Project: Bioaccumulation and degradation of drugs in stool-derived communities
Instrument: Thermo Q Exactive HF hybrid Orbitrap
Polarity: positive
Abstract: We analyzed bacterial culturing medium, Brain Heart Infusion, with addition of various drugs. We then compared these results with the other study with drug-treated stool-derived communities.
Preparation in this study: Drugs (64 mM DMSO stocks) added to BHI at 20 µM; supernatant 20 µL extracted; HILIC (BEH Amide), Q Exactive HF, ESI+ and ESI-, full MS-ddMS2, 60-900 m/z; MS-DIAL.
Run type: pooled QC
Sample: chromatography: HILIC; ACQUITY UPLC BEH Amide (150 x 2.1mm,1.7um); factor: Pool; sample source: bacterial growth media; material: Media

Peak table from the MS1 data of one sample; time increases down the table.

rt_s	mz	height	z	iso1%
147	195.1607	2.5e6	-	-
147	150.0244	2.0e6	-	-
147	242.1136	2.0e6	-	-
147	796.3645	1.8e6	-	-
147	306.1472	1.4e6	-	-
147	401.2873	1.0e6	-	-
147	112.1033	8.7e5	-	-
147	314.2079	7.7e5	-	-
147	795.4253	7.1e5	-	-
147	382.2450	6.2e5	-	-
147	377.1919	4.4e5	-	-
147	370.1745	4.2e5	-	-
147	444.2820	4.1e5	-	-
147	316.1983	4.0e5	-	-
147	456.2820	3.9e5	-	-
147	619.2911	4.9e6	1	31
147	267.1341	4.9e6	1	15
147	553.3349	1.7e6	-	-
147	221.0921	1.6e6	-	-
147	126.1027	9.3e5	-	-
147	447.2272	6.0e5	-	-
147	473.2978	4.7e5	-	-
147	329.1281	4.6e5	-	-
147	189.0871	3.9e5	-	-
147	244.1296	3.7e5	-	-
147	368.2296	3.4e5	-	-
148	72.4882	2.2e6	-	-
148	274.1763	1.7e6	-	-
148	157.0973	1.3e6	-	-
148	72.4895	1.2e6	-	-
148	155.0816	1.2e6	-	-
148	163.0980	9.9e5	-	-
148	163.1024	6.9e5	-	-
148	217.1185	6.6e5	-	-
148	72.5997	6.2e5	-	-
148	352.1870	5.9e5	-	-
148	201.1235	5.7e5	-	-
148	182.9853	4.7e5	-	-
148	710.4570	4.5e5	-	-
148	84.2664	4.4e5	-	-
148	185.0923	4.4e5	-	-
148	706.3231	4.0e5	-	-
148	72.6010	3.8e5	-	-
148	167.0818	3.8e5	-	-
148	403.2555	3.6e5	-	-
148	440.2511	3.4e5	-	-
148	281.1498	4.6e6	1	16
148	86.0605	1.9e6	-	-
148	270.1562	1.4e6	-	-
148	472.2769	1.4e6	1	30
148	652.9051	9.9e5	-	-
148	103.0869	9.2e5	-	-
148	254.1139	5.7e5	-	-
148	229.1185	4.4e5	-	-
148	723.4400	4.4e5	-	-
148	263.1716	4.2e5	-	-
148	350.1729	3.5e5	-	-
149	378.2026	3.0e6	1	24
149	181.0973	2.4e6	1	9
149	330.2028	1.8e6	1	21
149	449.2398	1.4e6	-	-
149	84.0812	1.2e6	-	-
149	289.1395	1.0e6	-	-
149	365.1922	1.0e6	-	-
149	357.2133	9.7e5	-	-
149	158.0813	6.7e5	-	-
149	147.0895	4.7e5	-	-
149	226.0823	4.6e5	-	-
149	176.0918	3.7e5	-	-
149	411.2605	4.4e6	1	22
149	286.1763	3.6e6	1	12
149	130.0865	2.8e6	-	-
149	245.1610	2.7e6	-	-
149	245.1246	1.9e6	-	-
149	546.2928	1.8e6	1	29
149	367.1504	1.6e6	-	-
149	262.1190	1.6e6	-	-
149	780.3907	1.5e6	1	42
149	187.1079	1.5e6	-	-
149	470.2978	1.4e6	1	21
149	373.2448	1.4e6	-	-
149	245.1499	1.3e6	-	-
149	698.4087	1.2e6	1	34
149	141.0660	1.0e6	-	-
149	620.2726	9.8e5	-	-
149	156.0769	7.5e5	-	-
149	359.2292	7.5e5	-	-
149	415.2553	7.3e5	-	-
149	218.1024	7.1e5	-	-
149	446.2610	6.7e5	-	-
149	294.1550	6.6e5	-	-
149	391.2084	5.5e5	-	-
149	226.1188	4.7e5	-	-
149	506.2974	4.3e5	-	-
149	385.2084	4.2e5	-	-
149	488.2519	3.9e5	-	-
149	397.2453	3.8e5	-	-
149	238.1078	3.7e5	-	-
149	524.3078	3.6e5	-	-
149	484.2409	3.5e5	-	-
149	312.1922	3.3e5	-	-
149	225.1213	4.9e6	-	-
149	686.3990	3.7e6	1	38
149	681.3224	2.3e6	1	31
149	328.1394	1.7e6	1	19
149	89.0713	1.1e6	-	-
149	183.1129	1.1e6	-	-
149	122.0636	8.8e5	-	-
149	568.2747	7.4e5	-	-
149	224.1758	7.1e5	-	-
149	354.2001	6.7e5	-	-
149	310.1744	6.6e5	-	-
149	555.2452	6.5e5	1	32
149	105.0372	5.8e5	-	-
149	588.3040	5.6e5	-	-
149	540.3087	4.8e5	-	-
149	159.0765	4.8e5	-	-
149	720.3916	4.0e5	-	-
149	201.1368	3.5e5	-	-
149	316.1504	3.4e5	-	-
150	551.3000	1.9e6	2	69
150	74.0969	1.8e6	-	-
150	525.2672	1.8e6	1	29
150	573.2819	1.7e6	-	-
150	243.1341	1.6e6	1	10
150	222.1213	1.0e6	-	-
150	181.0584	7.9e5	-	-
150	134.1127	6.0e5	-	-
150	140.0683	4.2e6	1	6
150	124.0871	1.5e6	-	-
150	247.1031	1.2e6	-	-
150	315.0904	8.6e5	-	-
150	730.3623	8.6e5	-	-
150	350.1212	7.9e5	-	-
150	259.1031	6.4e5	-	-
150	201.0871	5.7e5	-	-
150	245.0898	5.7e5	-	-
150	267.0717	5.2e5	-	-
151	245.0510	2.4e6	-	-
151	313.0383	1.8e6	-	-
151	547.2488	1.1e6	1	30
151	607.2754	1.0e6	-	-
151	165.0547	9.0e5	-	-
151	136.0758	8.6e5	-	-
151	641.2693	6.4e5	2	73
151	569.2308	5.4e5	-	-
151	703.3043	5.4e5	-	-
151	383.0777	4.7e5	-	-
151	372.1027	3.5e5	-	-
151	335.0593	3.5e5	-	-
151	362.0199	2.9e6	1	14
151	294.0324	1.8e6	-	-
151	569.9749	1.6e6	-	-
151	634.8762	1.5e6	1	11
151	381.0258	1.2e6	-	-
151	702.8638	1.1e6	-	-
151	637.9620	8.5e5	-	-
151	430.0075	7.7e5	-	-
151	770.8509	6.4e5	-	-
151	437.0858	6.3e5	-	-
151	215.1269	5.9e5	-	-
151	132.0034	5.1e5	-	-
151	838.8392	5.0e5	-	-
151	497.9951	4.4e5	-	-
151	203.0767	4.1e5	-	-
151	709.2567	4.1e5	-	-
151	236.1121	4.0e5	-	-
151	455.2259	3.9e5	-	-
151	163.0474	3.6e5	-	-
151	366.0126	4.7e6	1	11
151	498.9015	3.6e6	1	11
151	434.0001	3.4e6	1	10
151	87.0444	2.5e6	-	-
151	566.8889	2.5e6	-	-
151	501.9876	2.3e6	1	20
151	301.1105	5.6e5	-	-
151	105.0426	5.5e5	-	-
151	505.0734	5.1e5	-	-
151	705.9496	5.0e5	-	-
151	573.0609	4.7e5	-	-
152	170.1004	1.1e6	-	-
152	523.2123	4.6e5	-	-
152	274.0276	3.8e5	-	-
152	146.1176	4.8e6	1	10
152	126.1366	4.2e6	-	-
152	185.1149	2.0e6	1	9
152	236.0717	1.5e6	-	-
152	369.0624	1.4e6	-	-
152	80.1314	7.6e5	-	-
152	399.2351	7.4e5	-	-
152	206.0400	7.3e5	-	-
152	176.0659	7.1e5	-	-
152	345.1010	6.8e5	-	-
152	218.1515	6.6e5	-	-
152	437.0497	5.7e5	-	-
152	381.0623	5.7e5	-	-
152	340.1848	5.4e5	-	-
152	449.0496	4.5e5	-	-
152	513.2324	4.1e5	-	-
152	338.1188	3.6e5	-	-
153	309.9887	4.8e6	1	9
153	233.0873	4.5e6	1	8
153	148.0345	3.8e6	-	-
153	377.9762	2.6e6	-	-
153	228.0220	2.4e6	-	-
153	301.0748	2.2e6	-	-
153	296.0094	2.1e6	-	-
153	433.2424	1.9e6	1	22
153	499.1777	1.7e6	1	28
153	445.9636	1.5e6	-	-
153	180.0744	1.4e6	-	-
153	497.2044	1.3e6	-	-
153	255.1318	1.2e6	-	-
153	216.0220	1.1e6	-	-
153	277.1135	1.0e6	-	-
153	513.9515	9.6e5	3	99
153	376.1869	9.3e5	-	-
153	491.2502	7.9e5	-	-
153	249.0847	7.6e5	-	-
153	284.0095	7.5e5	-	-
153	380.1432	7.2e5	-	-
153	313.0748	6.0e5	-	-
153	212.1090	5.6e5	-	-
153	275.0615	5.4e5	-	-
153	363.9969	5.4e5	-	-
153	519.1860	4.9e5	-	-
153	331.0852	4.4e5	-	-
153	338.1696	4.3e5	-	-
153	589.1464	4.2e5	-	-
153	424.2170	4.2e5	-	-
153	343.0490	4.1e5	-	-
153	581.9384	4.0e5	-	-
153	648.2618	3.8e5	-	-
153	304.1242	3.5e5	-	-
153	351.9969	3.4e5	-	-
153	475.2226	2.3e6	1	24
153	521.1598	9.0e5	-	-
153	296.1583	8.0e5	-	-
153	274.1762	7.9e5	-	-
153	245.1498	7.4e5	-	-
153	402.2349	7.1e5	-	-
153	394.1586	6.4e5	-	-
153	382.1954	5.7e5	-	-
153	263.0979	5.4e5	-	-
153	398.1273	4.7e5	-	-
153	143.1180	4.5e5	-	-
153	528.3032	4.0e5	-	-
153	356.1799	3.7e5	-	-
153	265.0594	3.7e5	-	-
153	393.2109	3.3e5	-	-
153	477.1961	4.3e6	1	22
153	530.2338	1.7e6	-	-
153	167.0816	1.7e6	-	-
153	311.0591	1.4e6	-	-
153	360.2130	1.2e6	-	-
153	272.1605	1.0e6	-	-
153	225.0346	1.0e6	-	-
153	393.0258	9.2e5	-	-
153	318.2026	8.9e5	-	-
153	316.1869	8.8e5	-	-
153	209.0923	7.3e5	-	-
153	372.1767	7.3e5	-	-
153	173.0922	7.0e5	-	-
153	523.2013	6.7e5	-	-
153	271.0401	6.5e5	-	-
153	299.0591	5.9e5	-	-
153	330.1400	5.5e5	-	-
153	215.0404	4.9e5	-	-
153	243.0776	4.9e5	-	-
153	536.2688	4.8e5	-	-
153	374.2287	4.1e5	-	-
153	384.1126	4.1e5	-	-
153	80.0500	4.1e5	-	-
153	318.1486	3.7e5	-	-
153	192.0244	3.5e5	-	-
154	69.0340	3.6e6	-	-
154	184.0945	3.3e6	-	-
154	227.1028	1.8e6	1	18
154	325.0385	1.8e6	-	-
154	221.0956	1.7e6	-	-
154	199.1079	1.6e6	-	-
154	117.0680	1.5e6	-	-
154	501.2196	1.2e6	-	-
154	626.2799	1.2e6	1	35
154	186.0874	7.1e5	-	-
154	126.0221	6.8e5	-	-
154	326.1692	6.2e5	-	-
154	593.2541	5.1e5	-	-
154	429.1983	5.0e5	-	-
154	552.2156	4.8e5	-	-
154	467.1753	4.0e5	-	-
154	375.1876	3.6e5	-	-
154	187.1133	3.5e5	-	-
154	515.2911	3.3e5	-	-
154	604.2978	4.3e6	1	37
154	354.0773	2.6e6	-	-
154	247.0803	2.1e6	-	-
154	205.0684	2.0e6	-	-
154	101.0601	1.9e6	-	-
154	303.0566	1.8e6	1	14
154	100.0760	1.7e6	-	-
154	571.2731	1.3e6	-	-
154	358.1612	1.3e6	-	-
154	84.0812	1.2e6	-	-
154	138.0526	9.4e5	-	-
154	628.3301	8.9e5	-	-
154	231.0978	8.3e5	-	-
154	431.1884	7.8e5	-	-
154	477.2377	7.5e5	-	-
154	68.0500	7.3e5	-	-
154	326.1824	6.6e5	-	-
154	445.1931	6.5e5	-	-
154	418.1457	6.3e5	-	-
154	650.3120	5.4e5	-	-
154	344.1454	4.2e5	-	-
154	348.1593	3.9e5	-	-
154	597.2881	3.9e5	-	-
154	328.1503	3.6e5	-	-
155	288.1069	5.0e6	-	-
155	316.1368	2.0e6	-	-
155	371.2291	1.8e6	1	21
155	327.1165	1.6e6	-	-
155	274.0913	1.6e6	-	-
155	277.0898	1.3e6	-	-
155	553.3347	8.8e5	1	55
155	518.2460	7.3e5	-	-
155	153.0660	6.7e5	-	-
155	499.2204	6.4e5	-	-
155	244.0930	5.8e5	-	-
155	358.1976	5.5e5	-	-
155	405.2126	4.6e5	-	-
155	212.0919	3.7e5	-	-
155	383.2291	3.6e5	-	-
155	546.2592	3.5e5	-	-
155	373.2812	4.8e6	1	14
155	225.0984	4.1e6	-	-
155	79.0217	4.0e6	-	-
155	312.1533	2.7e6	-	-
155	229.1185	2.2e6	-	-
155	365.1800	1.2e6	-	-
155	359.2291	1.2e6	-	-
155	276.1445	9.3e5	-	-
155	379.1956	9.3e5	-	-
155	275.1006	8.2e5	-	-
155	381.2117	7.4e5	-	-
155	198.0974	6.4e5	-	-
155	575.3158	4.7e5	-	-
155	395.1904	4.6e5	-	-
155	353.1803	4.4e5	-	-
155	180.0868	4.1e5	-	-
155	462.2337	3.6e5	-	-
155	351.1651	3.3e5	-	-
155	173.1287	3.3e5	-	-
156	252.1093	4.8e6	-	-
156	253.1186	3.7e6	1	17
156	706.3752	3.6e6	1	36
156	356.1455	3.3e6	1	17
156	295.1291	2.3e6	-	-
156	282.1426	1.9e6	-	-
156	329.1821	1.8e6	1	16
156	148.0969	1.6e6	-	-
156	607.3067	1.6e6	-	-
156	118.0654	1.6e6	-	-
156	325.1485	1.5e6	-	-
156	281.0745	1.4e6	-	-
156	354.1648	1.4e6	-	-
156	330.1299	1.2e6	-	-
156	342.1640	1.1e6	-	-
156	557.8189	9.6e5	2	88
156	378.1276	9.6e5	-	-
156	472.2057	9.3e5	-	-
156	421.2561	8.0e5	-	-
156	368.1800	8.0e5	-	-
156	334.1975	7.4e5	-	-
156	463.2170	7.3e5	-	-
156	281.1133	7.1e5	-	-
156	111.5896	6.7e5	-	-
156	561.2858	6.7e5	-	-
156	510.2331	6.4e5	-	-
156	347.1565	6.3e5	-	-
156	324.1555	5.9e5	-	-
156	417.2345	4.8e5	-	-
156	139.0979	4.5e5	-	-
156	208.1810	4.2e5	-	-
156	329.2187	3.9e5	-	-
156	380.1816	3.8e5	-	-
156	422.2141	3.7e5	-	-
156	144.1020	4.6e6	-	-
156	585.3247	4.5e6	1	30
156	320.1819	4.1e6	1	13
156	134.0813	3.3e6	-	-
156	488.2512	3.3e6	1	28
156	346.1977	3.1e6	-	-
156	303.1664	2.7e6	-	-
156	207.0800	2.7e6	-	-
156	690.3442	2.6e6	1	31
156	728.3055	2.3e6	1	37
156	251.1062	2.1e6	-	-
156	310.1763	1.5e6	-	-
156	345.2134	1.5e6	1	20
